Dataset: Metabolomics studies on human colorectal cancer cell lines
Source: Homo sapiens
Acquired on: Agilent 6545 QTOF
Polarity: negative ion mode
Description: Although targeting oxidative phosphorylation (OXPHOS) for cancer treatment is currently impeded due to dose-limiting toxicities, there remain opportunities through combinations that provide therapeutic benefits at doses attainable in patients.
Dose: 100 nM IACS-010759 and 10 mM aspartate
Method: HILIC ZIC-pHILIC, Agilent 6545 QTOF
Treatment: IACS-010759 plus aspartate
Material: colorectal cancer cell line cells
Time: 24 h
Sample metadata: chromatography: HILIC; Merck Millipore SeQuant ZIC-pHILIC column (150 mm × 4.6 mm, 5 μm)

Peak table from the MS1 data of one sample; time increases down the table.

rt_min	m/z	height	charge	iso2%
13.69	132.938	3.8e3	-	-
13.69	411.092	2.3e3	-	-
13.70	488.962	2.7e3	-	-
13.70	325.536	2.3e3	-	-
13.72	444.995	4.0e3	-	-
13.72	544.992	3.0e3	-	-
13.72	616.063	2.4e3	-	-
13.73	295.002	2.3e3	-	-
13.74	373.104	2.4e3	-	-
13.75	526.039	2.5e3	-	-
13.76	189.076	3.2e3	-	-
13.76	311.189	3.0e3	-	-
13.77	418.098	5.1e3	-	-
13.77	166.070	4.8e3	-	-
13.77	326.050	3.1e3	-	-
13.78	173.082	8.8e3	-	-
13.78	247.457	2.6e3	-	-
13.79	139.015	2.6e3	-	-
13.81	189.032	4.2e3	-	-
13.82	122.982	4.1e3	-	-
13.82	235.025	2.2e3	-	-
13.83	189.047	2.3e3	-	-
13.83	78.967	2.3e3	-	-
13.84	353.101	2.6e3	-	-
13.85	138.942	3.4e3	-	-
13.85	143.042	3.2e3	-	-
13.87	100.934	3.5e3	-	-
13.87	156.950	2.3e3	-	-
13.88	300.043	3.2e3	-	-
13.90	325.538	2.6e3	-	-
13.92	300.040	2.3e3	-	-
13.93	159.081	6.8e3	-	-
13.94	331.000	3.2e3	-	-
13.97	277.094	2.8e3	-	-
13.99	330.979	5.9e3	-	-
13.99	494.994	4.1e3	-	-
14.00	296.073	5.9e3	-	-
14.00	296.093	3.3e3	-	-
14.00	277.092	2.6e3	-	-
14.01	149.060	7.8e3	-	-
14.01	188.955	3.1e3	-	-
14.01	116.929	2.6e3	-	-
14.02	122.968	6.5e3	-	-
14.02	344.999	4.2e3	-	-
14.03	117.075	6.9e3	-	-
14.03	117.088	3.5e3	-	-
14.03	105.019	3.3e3	-	-
14.03	255.132	3.0e3	-	-
14.04	143.046	4.6e3	-	-
14.04	233.077	4.1e3	-	-
14.04	143.061	2.3e3	-	-
14.06	444.995	3.5e3	-	-
14.06	156.064	2.6e3	-	-
14.08	326.051	3.6e3	-	-
14.09	290.036	3.0e3	-	-
14.14	418.099	5.1e3	-	-
14.16	188.939	5.8e3	-	-
14.16	252.034	3.3e3	-	-
14.16	331.000	2.6e3	-	-
14.17	177.056	3.1e3	-	-
14.18	167.071	7.5e3	-	-
14.18	205.072	6.6e3	-	-
14.18	205.088	4.3e3	-	-
14.18	96.990	3.1e3	-	-
14.19	244.905	2.6e3	-	-
14.20	177.040	5.9e3	-	-
14.21	211.061	6.5e3	-	-
14.21	212.041	4.6e3	-	-
14.21	247.456	2.4e3	-	-
14.22	212.023	8.8e3	1	-
14.23	167.087	3.6e3	-	-
14.25	352.098	7.2e3	-	-
14.25	128.997	2.9e3	-	-
14.25	430.997	2.4e3	-	-
14.26	394.998	4.9e3	-	-
14.27	232.942	5.0e3	-	-
14.27	87.009	3.0e3	-	-
14.27	174.971	2.7e3	-	-
14.29	211.078	3.1e3	-	-
14.30	231.004	4.1e3	-	-
14.30	298.913	2.8e3	-	-
14.32	175.062	3.8e3	-	-
14.34	189.032	3.9e3	-	-
14.34	175.077	2.4e3	-	-
14.35	418.099	5.5e3	-	-
14.35	326.052	4.2e3	-	-
14.35	139.015	2.7e3	-	-
14.35	288.019	2.4e3	-	-
14.39	330.981	4.9e3	-	-
14.39	408.070	2.2e3	-	-
14.40	251.102	4.4e3	-	-
14.40	251.120	2.7e3	-	-
14.40	173.045	2.3e3	-	-
14.40	311.188	2.2e3	-	-
14.43	267.050	2.5e3	-	-
14.44	154.048	3.5e3	-	-
14.44	112.028	2.3e3	-	-
14.47	173.081	2.6e3	-	-
14.50	330.999	2.6e3	-	-
14.50	154.051	2.5e3	-	-
14.52	174.959	3.9e3	-	-
14.53	326.051	3.3e3	-	-
14.54	444.995	3.5e3	-	-
14.56	378.097	3.3e3	-	-
14.58	111.032	5.0e3	-	-
14.58	194.992	2.5e3	-	-
14.58	161.026	2.2e3	-	-
14.59	287.071	9.5e3	1	-
14.59	75.020	4.6e3	-	-
14.59	238.024	4.0e3	-	-
14.59	157.012	2.4e3	-	-
14.62	386.972	7.0e3	1	-
14.62	279.054	5.4e3	-	-
14.62	279.073	2.9e3	-	-
14.62	220.008	2.3e3	-	-
14.63	75.009	9.2e3	-	-
14.63	309.015	7.0e3	-	-
14.63	117.019	5.0e3	-	-
14.64	335.012	6.9e3	-	-
14.65	85.041	1.0e4	-	-
14.66	238.007	7.8e3	-	-
14.66	317.002	6.1e3	-	-
14.66	117.032	2.7e3	-	-
14.67	386.995	3.5e3	-	-
14.67	334.016	2.2e3	-	-
14.68	137.048	4.3e3	-	-
14.68	333.995	3.9e3	-	-
14.68	295.105	3.7e3	-	-
14.68	315.983	3.3e3	-	-
14.70	112.018	3.4e3	-	-
14.71	335.993	2.8e3	-	-
14.71	317.982	2.2e3	-	-
14.73	295.084	7.1e3	-	-
14.73	394.998	5.2e3	-	-
14.73	494.994	4.3e3	-	-
14.73	235.025	2.4e3	-	-
14.74	130.023	2.4e3	-	-
14.75	294.087	2.2e3	-	-
14.76	242.041	3.1e3	-	-
14.78	231.004	4.0e3	-	-
14.78	305.044	2.8e3	-	-
14.80	170.997	6.6e3	-	-
14.80	151.076	5.5e3	-	-
14.80	171.012	3.7e3	-	-
14.80	189.033	3.4e3	-	-
14.80	189.047	2.6e3	-	-
14.80	255.035	2.4e3	-	-
14.82	383.122	7.9e3	-	-
14.82	201.076	2.2e3	-	-
14.82	508.065	2.2e3	-	-
14.83	383.144	4.0e3	1	-
14.84	167.021	8.9e3	-	-
14.84	93.034	2.2e3	-	-
14.87	202.067	5.1e3	-	-
14.87	96.989	3.4e3	-	-
14.88	101.025	5.4e3	-	-
14.88	394.999	4.3e3	-	-
14.88	326.052	4.3e3	-	-
14.89	167.036	4.5e3	-	-
14.90	354.054	9.4e3	1	-
14.90	202.048	9.1e3	-	-
14.90	120.053	5.9e3	-	-
14.90	308.012	3.4e3	-	-
14.91	192.030	2.6e3	-	-
14.91	148.041	2.6e3	-	-
14.91	242.060	2.4e3	-	-
14.93	246.065	2.7e3	-	-
14.94	246.047	4.5e3	-	-
14.96	71.024	6.0e3	-	-
14.96	156.945	3.5e3	-	-
14.96	211.001	2.3e3	-	-
14.97	189.031	4.4e3	-	-
14.98	140.071	2.7e3	-	-
14.98	189.047	2.6e3	-	-
14.99	149.045	7.0e3	-	-
14.99	149.060	4.0e3	-	-
14.99	408.068	2.4e3	-	-
15.00	331.000	3.1e3	-	-
15.01	352.098	1.0e4	-	-
15.01	171.001	6.5e3	-	-
15.01	233.039	3.9e3	-	-
15.02	311.188	3.2e3	-	-
15.03	189.033	4.4e3	-	-
15.03	252.034	3.4e3	-	-
15.05	138.018	2.8e3	-	-
15.06	252.065	4.0e3	-	-
15.06	517.064	2.7e3	-	-
15.07	358.879	2.3e3	-	-
15.09	526.039	3.0e3	-	-
15.09	116.007	2.8e3	-	-
15.09	406.901	2.3e3	-	-
15.10	326.032	6.9e3	-	-
15.10	235.953	6.2e3	-	-
15.10	418.099	5.5e3	-	-
15.10	171.012	4.3e3	-	-
15.10	526.067	2.4e3	-	-
15.10	194.989	2.3e3	-	-
15.11	170.997	7.0e3	-	-
15.11	394.998	4.6e3	-	-
15.11	391.093	2.7e3	-	-
15.12	694.956	2.3e3	-	-
15.15	353.100	2.6e3	-	-
15.15	419.079	2.4e3	-	-
15.16	281.002	4.0e3	-	-
15.16	155.962	3.1e3	-	-
15.16	204.913	3.1e3	-	-
15.16	325.205	2.7e3	-	-
15.17	228.931	3.5e3	-	-
15.18	336.919	2.4e3	-	-
15.18	235.025	2.3e3	-	-
15.19	380.861	2.3e3	-	-
15.20	237.143	6.8e3	-	-
15.20	163.040	6.0e3	-	-
15.20	435.106	5.9e3	-	-
15.20	164.038	5.7e3	-	-
15.20	258.940	4.0e3	-	-
15.20	103.003	3.3e3	-	-
15.20	297.152	2.9e3	-	-
15.20	139.015	2.6e3	-	-
15.20	137.936	2.5e3	-	-
15.20	303.545	2.4e3	-	-
15.21	337.926	9.0e3	-	-
15.21	136.951	8.4e3	-	-
15.21	173.973	6.8e3	-	-
15.21	339.199	3.7e3	-	-
15.21	115.934	3.6e3	-	-
15.21	314.929	3.5e3	-	-
15.21	161.045	2.8e3	-	-
15.23	444.996	3.6e3	-	-
15.24	416.111	4.6e3	-	-
15.24	235.972	3.6e3	-	-
15.25	411.089	3.8e3	1	-
15.25	138.944	2.4e3	-	-
15.25	408.076	2.4e3	-	-
15.26	156.948	4.2e3	-	-
15.26	112.015	3.6e3	-	-
15.26	526.067	2.5e3	-	-
15.27	127.040	3.2e3	-	-
15.27	331.001	2.5e3	-	-
15.28	373.104	2.6e3	-	-
15.28	188.955	2.5e3	-	-
15.28	138.940	2.5e3	-	-
15.28	144.061	2.3e3	-	-
15.29	526.040	3.1e3	1	-
15.29	164.053	2.8e3	-	-
15.29	419.079	2.5e3	-	-
15.30	127.026	5.1e3	-	-
15.30	294.902	3.3e3	-	-
15.30	111.001	2.9e3	-	-
15.30	508.062	2.5e3	-	-
15.30	477.729	2.3e3	-	-
15.32	137.986	8.4e3	1	-
15.32	115.920	6.8e3	-	-
15.32	138.000	4.3e3	-	-
15.33	269.014	5.4e3	-	-
15.33	292.911	4.8e3	-	-
15.33	365.001	3.2e3	-	-
15.33	156.946	3.1e3	-	-
15.34	293.891	2.5e3	-	-
15.35	313.951	7.2e3	-	-
15.35	353.080	5.6e3	-	-
15.35	391.907	2.6e3	-	-
15.35	325.045	2.6e3	-	-
15.36	325.540	3.0e3	-	-
15.36	111.005	2.3e3	-	-
15.37	189.076	2.3e3	-	-
15.37	483.739	2.3e3	-	-
15.38	326.031	7.8e3	-	-
15.38	435.105	6.0e3	-	-
15.38	156.948	3.9e3	-	-
15.38	189.035	3.8e3	-	-
15.38	269.033	2.8e3	-	-
15.40	290.087	2.7e3	-	-
15.40	346.991	2.7e3	-	-
15.41	155.947	6.0e3	-	-
15.41	344.999	3.7e3	-	-
15.42	191.060	5.8e3	-	-
15.42	238.978	5.0e3	-	-
15.42	174.971	4.9e3	-	-
15.43	96.990	3.9e3	-	-
15.43	113.024	2.8e3	-	-
15.44	326.052	4.3e3	-	-
15.44	234.923	4.2e3	-	-
15.45	242.051	3.1e3	-	-
15.46	190.997	2.8e3	-	-
15.46	161.060	2.4e3	-	-
15.47	293.889	2.3e3	-	-
15.50	309.122	2.3e3	-	-
15.50	477.731	2.3e3	-	-
15.51	234.927	4.7e3	-	-
15.51	494.991	3.7e3	-	-
15.52	87.009	4.4e3	-	-
15.52	179.034	3.5e3	-	-
15.52	444.994	3.1e3	-	-
15.52	143.035	2.2e3	-	-
15.53	508.063	2.3e3	-	-
15.54	179.055	1.1e4	-	-
15.54	89.024	7.8e3	-	-
15.55	179.071	4.8e3	-	-
15.55	89.036	3.8e3	-	-
15.56	283.029	4.7e3	-	-
15.56	245.004	2.5e3	-	-
15.56	373.104	2.4e3	-	-
15.58	87.020	3.3e3	-	-
15.58	181.006	2.5e3	-	-
15.59	361.006	3.7e3	-	-
15.60	169.833	4.2e3	-	-
15.60	253.092	4.1e3	-	-
15.60	517.063	2.2e3	-	-
15.61	289.909	4.9e3	-	-
15.61	382.549	3.4e3	-	-
15.61	218.033	2.6e3	-	-
15.61	283.049	2.4e3	-	-
15.62	268.009	3.7e3	-	-
15.62	123.902	2.6e3	-	-
15.62	603.986	2.4e3	-	-
15.62	282.039	2.3e3	-	-
15.63	120.053	5.0e3	-	-
15.63	194.906	3.8e3	-	-
15.63	342.047	2.3e3	-	-
15.64	309.101	4.4e3	-	-
15.64	174.843	3.3e3	-	-
15.65	288.973	7.0e3	-	-
15.65	342.024	4.2e3	-	-
15.65	169.849	2.2e3	-	-
15.67	418.098	5.9e3	-	-
15.67	211.949	4.1e3	-	-
15.67	350.866	3.7e3	-	-
15.67	176.825	2.3e3	-	-
15.68	252.033	7.2e3	-	-
15.68	289.088	7.0e3	-	-
15.68	494.990	4.0e3	-	-
15.68	444.993	3.5e3	-	-
15.68	134.879	3.4e3	-	-
15.68	187.060	2.7e3	-	-
15.68	150.889	2.6e3	-	-
15.68	118.914	2.3e3	-	-
15.69	209.951	8.4e3	-	-
15.69	287.930	5.2e3	-	-
15.69	766.105	4.6e3	1	-
15.69	312.927	3.6e3	-	-
15.69	115.040	3.2e3	-	-
15.69	167.836	3.1e3	-	-
15.69	111.001	3.0e3	-	-
15.69	297.822	2.8e3	-	-
15.69	408.067	2.5e3	-	-
15.69	344.064	2.4e3	-	-
15.69	208.025	2.4e3	-	-
15.70	92.940	5.2e3	-	-
15.70	290.907	4.2e3	-	-
15.70	344.041	4.0e3	-	-
15.70	162.838	3.2e3	-	-
15.70	139.015	3.2e3	-	-
15.70	470.074	3.1e3	-	-
15.70	255.840	2.6e3	-	-
15.70	347.101	2.5e3	-	-
15.71	92.928	9.5e3	-	-
15.71	312.907	8.2e3	-	-
15.71	172.846	6.9e3	-	-
15.71	196.903	4.1e3	-	-
15.71	314.904	3.7e3	-	-
15.71	154.052	3.6e3	-	-
15.71	134.893	2.9e3	-	-
15.71	299.819	2.6e3	-	-
15.71	238.996	2.5e3	-	-
15.71	330.938	2.4e3	-	-
15.71	516.567	2.4e3	-	-
15.71	253.111	2.3e3	-	-
15.71	276.930	2.3e3	-	-
15.72	289.908	5.1e3	-	-
15.72	171.832	3.4e3	-	-
15.72	136.863	3.1e3	-	-
15.72	332.915	2.8e3	-	-
15.72	617.099	2.7e3	-	-
15.72	313.906	2.4e3	-	-
15.72	125.899	2.2e3	-	-
15.73	434.098	8.2e3	-	-
15.73	94.925	7.7e3	-	-
15.73	211.931	7.5e3	-	-
15.73	348.889	7.5e3	-	-
15.73	174.828	6.7e3	-	-
15.73	258.939	5.9e3	-	-
15.73	159.029	5.4e3	-	-
15.73	195.810	3.9e3	-	-
15.73	94.937	3.9e3	-	-
15.73	336.918	3.4e3	-	-
15.73	199.804	2.8e3	-	-
15.73	253.018	2.6e3	-	-
15.73	98.967	2.4e3	-	-
15.73	343.052	2.4e3	-	-
15.73	254.880	2.4e3	-	-
15.74	78.919	9.9e3	-	-
15.74	336.897	7.6e3	-	-
15.74	268.900	6.5e3	-	-
15.74	233.942	6.0e3	-	-
15.74	255.821	5.2e3	-	-
15.74	330.917	4.8e3	-	-
15.74	138.018	3.1e3	-	-
15.74	257.836	2.8e3	-	-
15.74	196.920	2.5e3	-	-
